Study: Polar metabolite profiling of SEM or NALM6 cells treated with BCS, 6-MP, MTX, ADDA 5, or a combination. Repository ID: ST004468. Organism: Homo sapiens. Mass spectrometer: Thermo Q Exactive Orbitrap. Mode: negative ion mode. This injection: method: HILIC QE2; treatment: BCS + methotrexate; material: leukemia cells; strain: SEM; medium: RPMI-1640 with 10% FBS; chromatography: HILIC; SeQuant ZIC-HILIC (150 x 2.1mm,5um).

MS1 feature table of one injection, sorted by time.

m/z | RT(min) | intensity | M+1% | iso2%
106.042 | 0.08 | 2.2e5 | - | -
136.042 | 0.11 | 4.9e5 | - | -
153.998 | 0.13 | 1.8e6 | 5 | 4
182.010 | 0.13 | 9.3e5 | - | -
245.039 | 0.13 | 4.8e5 | 11 | -
213.982 | 0.13 | 2.4e5 | - | -
152.037 | 0.13 | 2.0e5 | - | -
124.000 | 0.13 | 1.7e5 | - | -
94.981 | 0.19 | 2.2e6 | - | -
115.078 | 0.19 | 1.8e5 | - | -
166.055 | 0.24 | 5.2e5 | - | -
94.981 | 0.44 | 2.1e6 | - | -
166.056 | 0.44 | 4.9e5 | - | -
135.031 | 0.50 | 3.7e5 | - | -
116.930 | 0.52 | 6.9e5 | - | -
94.981 | 0.65 | 2.2e6 | - | -
198.955 | 0.65 | 1.7e5 | - | -
116.930 | 0.78 | 7.3e5 | - | -
129.021 | 0.83 | 2.0e5 | - | -
116.930 | 0.86 | 7.4e5 | - | -
135.031 | 0.91 | 3.8e5 | - | -
135.946 | 0.99 | 3.4e5 | - | -
80.965 | 1.01 | 9.0e5 | - | -
194.907 | 1.01 | 3.5e5 | - | -
94.981 | 1.04 | 2.2e6 | - | -
258.921 | 1.06 | 1.9e5 | - | -
116.930 | 1.06 | 7.5e5 | - | -
94.981 | 1.19 | 2.2e6 | - | -
116.930 | 1.22 | 6.7e5 | - | -
106.042 | 1.30 | 3.0e5 | - | -
94.981 | 1.38 | 2.2e6 | - | -
80.965 | 1.43 | 8.6e5 | - | -
166.056 | 1.50 | 5.5e5 | - | -
76.970 | 1.56 | 3.1e5 | - | -
245.972 | 1.71 | 4.3e5 | - | -
747.521 | 1.74 | 1.3e6 | 67 | 21
838.566 | 1.74 | 9.1e5 | 45 | 23
775.554 | 1.74 | 4.8e5 | 72 | 22
865.508 | 1.74 | 2.6e5 | 51 | -
819.522 | 1.74 | 2.5e5 | 40 | -
773.538 | 1.74 | 2.3e5 | - | -
867.522 | 1.74 | 2.2e5 | 57 | -
134.896 | 1.74 | 1.6e5 | - | -
769.508 | 1.74 | 1.6e5 | 48 | -
909.554 | 1.74 | 1.6e5 | - | -
213.079 | 1.74 | 1.5e5 | - | -
534.302 | 1.75 | 3.5e5 | 29 | -
465.305 | 1.75 | 2.5e5 | 26 | -
883.539 | 1.76 | 2.3e6 | 48 | -
484.306 | 1.76 | 1.3e6 | 25 | 4
836.549 | 1.76 | 1.2e6 | 48 | -
810.533 | 1.76 | 1.1e6 | 46 | -
786.534 | 1.76 | 1.1e6 | 44 | -
760.518 | 1.76 | 1.1e6 | 38 | -
834.532 | 1.76 | 1.0e6 | 68 | -
393.769 | 1.76 | 8.3e5 | 52 | -
812.548 | 1.76 | 7.2e5 | 49 | -
861.555 | 1.76 | 5.9e5 | 60 | -
98.398 | 1.76 | 5.8e5 | - | -
857.524 | 1.76 | 5.7e5 | 47 | -
863.570 | 1.76 | 5.3e5 | 49 | 14
98.509 | 1.76 | 3.0e5 | - | -
463.265 | 1.76 | 3.0e5 | 36 | -
913.585 | 1.76 | 3.0e5 | - | -
774.538 | 1.76 | 2.7e5 | - | -
911.569 | 1.76 | 2.7e5 | 59 | -
87.619 | 1.76 | 2.6e5 | - | -
945.361 | 1.76 | 2.5e5 | 55 | -
171.140 | 1.76 | 2.0e5 | - | -
404.761 | 1.76 | 1.6e5 | 57 | -
833.522 | 1.76 | 1.5e5 | - | -
456.274 | 1.78 | 2.0e5 | 24 | -
282.280 | 1.78 | 6.1e5 | 22 | -
765.532 | 1.78 | 5.1e5 | - | -
434.309 | 1.78 | 4.5e5 | 25 | -
626.274 | 1.78 | 3.8e5 | - | -
716.527 | 1.78 | 3.0e5 | - | -
738.510 | 1.78 | 2.5e5 | - | -
98.396 | 1.78 | 1.8e5 | - | -
284.296 | 1.78 | 1.8e5 | - | -
273.127 | 1.78 | 1.6e5 | - | -
254.249 | 1.78 | 1.5e5 | - | -
284.260 | 1.80 | 1.4e6 | 17 | -
312.291 | 1.80 | 1.3e6 | 25 | -
339.200 | 1.80 | 7.3e5 | - | -
328.286 | 1.80 | 4.5e5 | 19 | -
536.505 | 1.80 | 3.5e5 | - | -
392.761 | 1.80 | 2.1e5 | 48 | -
766.545 | 1.81 | 2.1e6 | - | -
326.188 | 1.81 | 5.2e5 | 14 | -
768.552 | 1.81 | 4.1e5 | - | -
473.282 | 1.81 | 2.0e5 | - | -
516.289 | 1.81 | 1.8e5 | - | -
699.565 | 1.81 | 1.5e5 | - | -
311.169 | 1.83 | 1.7e6 | 22 | -
764.528 | 1.83 | 1.2e6 | - | -
722.516 | 1.83 | 1.1e6 | 37 | 14
871.595 | 1.83 | 7.1e5 | - | -
854.597 | 1.83 | 4.7e5 | - | -
268.983 | 1.83 | 4.3e5 | - | -
135.031 | 1.83 | 3.1e5 | - | -
894.590 | 1.83 | 2.9e5 | - | -
896.607 | 1.83 | 2.6e5 | - | -
745.560 | 1.83 | 2.3e5 | - | -
746.514 | 1.83 | 2.2e5 | - | -
185.113 | 1.83 | 2.1e5 | - | -
673.485 | 1.83 | 1.5e5 | - | -
303.233 | 1.85 | 2.7e5 | - | -
868.576 | 1.86 | 1.7e6 | 50 | -
281.249 | 1.86 | 1.3e6 | - | -
750.549 | 1.86 | 1.3e6 | - | -
842.561 | 1.86 | 1.2e6 | 46 | -
818.559 | 1.86 | 1.2e6 | 66 | -
767.548 | 1.86 | 1.0e6 | - | -
269.249 | 1.86 | 9.0e5 | 22 | -
297.154 | 1.86 | 8.5e5 | - | -
844.575 | 1.86 | 6.8e5 | - | -
892.575 | 1.86 | 3.9e5 | - | -
752.558 | 1.86 | 3.1e5 | - | -
448.138 | 1.86 | 3.1e5 | - | -
506.978 | 1.86 | 2.7e5 | - | -
279.233 | 1.86 | 2.4e5 | - | -
416.947 | 1.86 | 2.2e5 | - | -
107.992 | 1.86 | 2.0e5 | - | -
689.155 | 1.86 | 1.8e5 | - | -
337.022 | 1.86 | 1.8e5 | - | -
571.167 | 1.86 | 1.6e5 | - | -
243.990 | 1.86 | 1.5e5 | - | -
698.561 | 1.88 | 3.9e5 | - | -
438.991 | 1.88 | 3.0e5 | - | -
846.592 | 1.88 | 1.8e6 | 59 | -
124.000 | 1.88 | 1.6e6 | - | -
792.543 | 1.88 | 1.5e6 | 59 | -
305.019 | 1.88 | 1.1e6 | - | -
151.982 | 1.88 | 1.0e6 | - | -
420.033 | 1.88 | 8.0e5 | - | -
108.004 | 1.88 | 6.3e5 | - | -
742.542 | 1.88 | 6.1e5 | - | -
289.024 | 1.88 | 5.2e5 | - | -
422.765 | 1.88 | 4.4e5 | - | -
164.019 | 1.88 | 4.4e5 | - | -
394.007 | 1.88 | 4.2e5 | - | -
872.603 | 1.88 | 4.1e5 | - | -
828.579 | 1.88 | 4.0e5 | - | -
253.218 | 1.88 | 3.9e5 | - | -
341.061 | 1.88 | 3.9e5 | - | -
156.997 | 1.88 | 3.3e5 | - | -
866.559 | 1.88 | 3.2e5 | - | -
303.016 | 1.88 | 3.2e5 | - | -
806.595 | 1.88 | 3.2e5 | - | -
297.244 | 1.88 | 3.1e5 | - | -
195.013 | 1.88 | 3.0e5 | - | -
124.995 | 1.88 | 3.0e5 | - | -
426.987 | 1.88 | 2.8e5 | - | -
235.171 | 1.88 | 2.6e5 | - | -
826.564 | 1.88 | 2.6e5 | - | -
243.036 | 1.88 | 2.3e5 | - | -
94.113 | 1.88 | 2.1e5 | - | -
106.996 | 1.88 | 2.1e5 | - | -
410.996 | 1.88 | 2.0e5 | - | -
94.226 | 1.88 | 2.0e5 | - | -
699.501 | 1.88 | 2.0e5 | - | -
297.280 | 1.88 | 1.7e5 | - | -
259.984 | 1.90 | 2.0e6 | - | -
408.981 | 1.90 | 1.2e6 | 29 | 44
279.160 | 1.90 | 9.3e5 | 27 | -
290.991 | 1.90 | 8.5e5 | - | -
241.218 | 1.90 | 8.3e5 | - | -
382.998 | 1.90 | 7.1e5 | - | -
225.011 | 1.90 | 5.7e5 | - | -
388.061 | 1.90 | 3.7e5 | - | -
379.984 | 1.90 | 3.5e5 | - | -
288.016 | 1.90 | 3.0e5 | - | -
282.252 | 1.90 | 2.6e5 | - | -
224.003 | 1.91 | 2.1e6 | - | -
248.080 | 1.91 | 1.5e6 | 44 | -
447.135 | 1.91 | 1.4e6 | - | -
870.591 | 1.91 | 1.3e6 | - | -
337.013 | 1.91 | 1.0e6 | - | -
334.002 | 1.91 | 9.2e5 | - | -
179.018 | 1.91 | 8.9e5 | - | -
212.003 | 1.91 | 8.6e5 | - | -
391.024 | 1.91 | 8.1e5 | - | -
94.753 | 1.91 | 7.7e5 | - | -
257.990 | 1.91 | 7.0e5 | - | -
135.988 | 1.91 | 6.8e5 | - | -
751.553 | 1.91 | 6.2e5 | - | -
94.114 | 1.91 | 6.1e5 | - | -
822.582 | 1.91 | 5.9e5 | - | -
239.130 | 1.91 | 4.6e5 | - | -
230.995 | 1.91 | 4.5e5 | - | -
423.227 | 1.91 | 4.2e5 | - | -
251.096 | 1.91 | 4.2e5 | - | -
195.140 | 1.91 | 3.6e5 | - | -
105.752 | 1.91 | 3.6e5 | - | -
845.579 | 1.91 | 3.1e5 | - | -
806.559 | 1.91 | 2.9e5 | - | -
227.998 | 1.91 | 2.6e5 | - | -
275.013 | 1.91 | 2.6e5 | - | -
214.001 | 1.91 | 2.5e5 | - | -
249.186 | 1.91 | 2.4e5 | - | -
890.559 | 1.91 | 2.3e5 | - | -
249.078 | 1.91 | 2.2e5 | - | -
275.020 | 1.91 | 2.1e5 | - | -
151.965 | 1.91 | 2.1e5 | - | -
373.991 | 1.91 | 2.1e5 | - | -
285.207 | 1.91 | 1.9e5 | - | -
156.014 | 1.91 | 1.8e5 | - | -
289.981 | 1.91 | 1.7e5 | - | -
279.975 | 1.91 | 1.6e5 | - | -
324.091 | 1.91 | 1.5e5 | - | -
379.815 | 1.91 | 1.5e5 | - | -
366.982 | 1.92 | 8.3e5 | - | -
363.979 | 1.92 | 6.1e5 | - | -
318.998 | 1.92 | 5.7e5 | - | -
336.013 | 1.92 | 4.8e5 | - | -
321.002 | 1.92 | 2.6e5 | - | -
378.987 | 1.93 | 1.9e6 | - | -
168.967 | 1.93 | 1.6e6 | - | -
227.202 | 1.93 | 1.5e6 | 14 | -
199.171 | 1.93 | 1.4e6 | 14 | -
378.974 | 1.93 | 9.5e5 | 19 | -
151.982 | 1.93 | 9.1e5 | - | -
351.004 | 1.93 | 6.3e5 | - | -
193.161 | 1.93 | 5.8e5 | - | -
182.029 | 1.93 | 5.3e5 | - | -
860.615 | 1.93 | 4.9e5 | - | -
815.031 | 1.93 | 4.7e5 | - | -
150.016 | 1.93 | 4.7e5 | - | -
794.556 | 1.93 | 4.7e5 | 77 | -
316.011 | 1.93 | 4.3e5 | - | -
798.253 | 1.93 | 4.3e5 | - | -
332.993 | 1.93 | 4.2e5 | - | -
325.166 | 1.93 | 3.4e5 | - | -
262.988 | 1.93 | 3.4e5 | - | -
154.964 | 1.93 | 3.3e5 | - | -
236.106 | 1.93 | 3.3e5 | - | -
229.987 | 1.93 | 3.3e5 | - | -
226.004 | 1.93 | 3.2e5 | - | -
857.524 | 1.93 | 3.2e5 | - | -
878.976 | 1.93 | 3.0e5 | - | -
379.053 | 1.93 | 3.0e5 | - | -
277.975 | 1.93 | 2.7e5 | - | -
280.102 | 1.93 | 2.7e5 | - | -
305.977 | 1.93 | 2.6e5 | - | -
258.977 | 1.93 | 2.6e5 | - | -
235.122 | 1.93 | 2.5e5 | - | -
840.544 | 1.93 | 2.3e5 | - | -
261.980 | 1.93 | 2.2e5 | - | -
307.970 | 1.93 | 2.2e5 | - | -
243.011 | 1.93 | 2.1e5 | - | -
87.009 | 1.93 | 2.0e5 | - | -
337.023 | 1.93 | 2.0e5 | - | -
291.003 | 1.93 | 1.8e5 | - | -
281.176 | 1.93 | 1.6e5 | - | -
556.306 | 1.93 | 1.5e5 | - | -
274.003 | 1.95 | 1.4e6 | 9 | -
295.155 | 1.95 | 3.6e5 | - | -
225.927 | 1.95 | 3.2e5 | - | -
299.260 | 1.95 | 2.4e5 | - | -
332.852 | 1.95 | 1.5e5 | - | -
185.970 | 1.95 | 9.3e5 | - | -
122.992 | 1.95 | 6.4e5 | - | -
764.568 | 1.95 | 5.8e5 | - | -
233.155 | 1.95 | 5.2e5 | - | -
226.009 | 1.95 | 4.5e5 | - | -
439.113 | 1.95 | 4.4e5 | - | -
213.187 | 1.95 | 4.1e5 | - | -
269.212 | 1.95 | 3.8e5 | - | -
716.526 | 1.95 | 3.2e5 | - | -
251.483 | 1.95 | 3.0e5 | - | -
838.565 | 1.95 | 2.7e5 | - | -
241.181 | 1.95 | 2.5e5 | - | -
255.197 | 1.95 | 2.3e5 | - | -
459.973 | 1.95 | 2.2e5 | - | -
778.566 | 1.95 | 2.1e5 | - | -
243.197 | 1.95 | 1.9e5 | - | -
474.076 | 1.95 | 1.8e5 | - | -
283.192 | 1.95 | 1.7e5 | - | -
632.324 | 1.95 | 1.7e5 | - | -
247.170 | 1.95 | 1.7e5 | - | -
297.146 | 1.95 | 1.7e5 | - | -
434.309 | 1.95 | 1.5e5 | - | -
528.273 | 1.97 | 7.6e5 | 35 | -
338.016 | 1.97 | 1.6e5 | - | -
210.042 | 1.98 | 9.0e5 | - | -
482.255 | 1.98 | 6.5e5 | 54 | -
393.023 | 1.98 | 5.5e5 | - | -
332.975 | 1.98 | 5.5e5 | - | -
379.207 | 1.98 | 5.0e5 | - | -
457.977 | 1.98 | 4.6e5 | - | -
271.228 | 1.98 | 4.5e5 | - | -
205.161 | 1.98 | 4.2e5 | - | -
249.150 | 1.98 | 4.1e5 | - | -
209.156 | 1.98 | 4.0e5 | - | -
211.135 | 1.98 | 3.1e5 | - | -
473.074 | 1.98 | 3.0e5 | - | -
172.144 | 1.98 | 3.0e5 | - | -
168.985 | 1.98 | 2.6e5 | - | -
422.769 | 1.98 | 2.4e5 | - | -
223.029 | 1.98 | 2.4e5 | - | -
423.233 | 1.98 | 2.2e5 | - | -
239.060 | 1.98 | 2.1e5 | - | -
317.037 | 1.98 | 1.9e5 | - | -
154.049 | 1.98 | 1.8e5 | - | -
386.075 | 1.98 | 1.5e5 | - | -
354.102 | 2.00 | 3.1e5 | - | -
763.565 | 2.00 | 1.3e6 | - | -
349.978 | 2.00 | 1.1e6 | - | -
458.970 | 2.00 | 7.1e5 | - | -
185.156 | 2.00 | 6.2e5 | - | -
219.176 | 2.00 | 5.3e5 | - | -
269.139 | 2.00 | 4.7e5 | - | -
241.073 | 2.00 | 3.2e5 | - | -
616.473 | 2.00 | 2.3e5 | - | -
257.212 | 2.00 | 2.2e5 | - | -
277.145 | 2.00 | 2.1e5 | - | -
99.009 | 2.00 | 1.9e5 | - | -
229.181 | 2.00 | 1.8e5 | - | -
829.583 | 2.00 | 1.7e5 | - | -
456.974 | 2.02 | 1.7e6 | - | -
258.008 | 2.02 | 9.9e5 | 14 | -
604.327 | 2.02 | 1.8e5 | - | -
505.970 | 2.02 | 1.6e5 | - | -
212.076 | 2.03 | 2.3e6 | 12 | -
500.278 | 2.03 | 3.7e5 | 37 | -
639.901 | 2.03 | 3.0e5 | - | -
227.166 | 2.03 | 2.9e5 | - | -
332.985 | 2.03 | 2.7e5 | - | -
116.930 | 2.03 | 2.6e5 | - | -
551.956 | 2.03 | 2.5e5 | - | -
790.552 | 2.03 | 2.4e5 | - | -
499.293 | 2.03 | 2.2e5 | - | -
334.972 | 2.03 | 2.1e5 | - | -
255.161 | 2.03 | 2.0e5 | - | -
376.973 | 2.03 | 1.6e5 | - | -
181.055 | 2.03 | 1.5e5 | - | -
503.974 | 2.04 | 4.5e5 | - | -
262.064 | 2.04 | 1.7e5 | - | -
770.059 | 2.05 | 1.3e6 | 37 | -
300.045 | 2.05 | 4.4e5 | 17 | -
286.066 | 2.05 | 4.0e5 | - | -
199.135 | 2.05 | 3.0e5 | - | -
213.150 | 2.05 | 2.9e5 | - | -
806.595 | 2.05 | 2.7e5 | - | -
378.967 | 2.05 | 2.0e5 | - | -
241.145 | 2.05 | 1.9e5 | - | -
236.484 | 2.05 | 1.9e5 | - | -
187.135 | 2.05 | 1.8e5 | - | -
249.033 | 2.05 | 1.6e5 | - | -
498.290 | 2.07 | 5.7e5 | - | -
270.208 | 2.07 | 3.3e5 | - | -
437.268 | 2.07 | 2.1e5 | - | -
140.019 | 2.07 | 1.0e6 | - | -
124.024 | 2.07 | 7.6e5 | - | -
584.358 | 2.07 | 6.2e5 | 39 | -
582.343 | 2.07 | 3.3e5 | 38 | -
409.237 | 2.07 | 2.9e5 | - | -
255.060 | 2.07 | 2.3e5 | - | -
149.011 | 2.07 | 2.2e5 | - | -
215.166 | 2.07 | 1.7e5 | - | -
717.530 | 2.07 | 1.6e5 | - | -
394.271 | 2.07 | 1.5e5 | - | -
376.062 | 2.10 | 1.0e6 | 20 | -
165.042 | 2.10 | 7.5e5 | - | -
201.114 | 2.10 | 2.5e5 | - | -
757.100 | 2.10 | 2.0e5 | - | -
800.069 | 2.10 | 1.9e5 | - | -
153.093 | 2.10 | 1.6e5 | - | -
435.253 | 2.10 | 1.5e5 | - | -
591.944 | 2.10 | 1.5e5 | - | -
289.102 | 2.12 | 2.1e6 | 17 | 5
329.126 | 2.12 | 2.8e5 | - | -
212.013 | 2.12 | 9.3e5 | - | -
249.088 | 2.12 | 6.5e5 | 15 | -
221.083 | 2.12 | 5.5e5 | - | -
360.030 | 2.12 | 3.5e5 | - | -
177.093 | 2.12 | 3.3e5 | - | -
214.010 | 2.12 | 3.0e5 | - | -
743.545 | 2.12 | 2.4e5 | - | -
378.807 | 2.12 | 2.2e5 | - | -
227.130 | 2.12 | 2.2e5 | - | -
318.968 | 2.12 | 2.1e5 | - | -
167.109 | 2.12 | 2.0e5 | - | -
117.036 | 2.12 | 1.9e5 | - | -
752.558 | 2.12 | 1.7e5 | - | -
156.014 | 2.12 | 1.7e5 | - | -
181.993 | 2.12 | 1.5e5 | - | -
332.072 | 2.14 | 1.3e6 | - | -
269.105 | 2.14 | 6.5e5 | - | -
556.327 | 2.14 | 5.0e5 | 29 | -
277.083 | 2.15 | 7.1e5 | 28 | -
448.082 | 2.15 | 3.8e5 | - | -
211.098 | 2.15 | 3.5e5 | - | -
304.022 | 2.15 | 3.4e5 | - | -
135.031 | 2.15 | 3.4e5 | - | -
167.039 | 2.15 | 2.7e5 | - | -
344.027 | 2.15 | 2.0e5 | - | -
765.573 | 2.15 | 1.8e5 | - | -
311.116 | 2.15 | 1.6e5 | - | -
